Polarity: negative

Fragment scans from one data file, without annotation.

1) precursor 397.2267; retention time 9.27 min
96.9608:42 397.2257:999

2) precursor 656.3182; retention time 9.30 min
44.9982:110 112.9859:999

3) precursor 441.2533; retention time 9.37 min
96.9603:28 441.2511:999

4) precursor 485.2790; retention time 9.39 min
96.9604:23 277.1291:5 485.2779:999

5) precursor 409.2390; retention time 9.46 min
78.9594:61 152.9965:999 255.2319:21 325.1854:91 354.2086:54 356.2271:73 391.2277:120

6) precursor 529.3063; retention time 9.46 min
174.9545:44 304.2339:8 529.3041:999

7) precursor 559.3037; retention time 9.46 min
152.9965:155 196.0383:39 227.0336:29 233.2269:56 245.0452:41 287.2729:66 331.2354:999 332.2698:25 559.3000:435

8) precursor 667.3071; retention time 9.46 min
152.9960:163 241.0111:120 283.2638:280 311.1713:29 315.0467:132 419.2527:49 599.3014:999

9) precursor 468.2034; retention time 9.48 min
44.9985:171 68.9961:21 112.9857:999 157.9924:49

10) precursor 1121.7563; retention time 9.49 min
259.2437:53 283.2586:235 303.2322:999 480.3117:77 766.5193:127

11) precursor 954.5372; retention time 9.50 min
152.9934:65 152.9992:208 241.0053:26 283.2626:71 315.0234:60 315.0417:45 385.8194:84 599.3183:999

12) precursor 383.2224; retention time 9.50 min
339.2322:999 383.2209:162
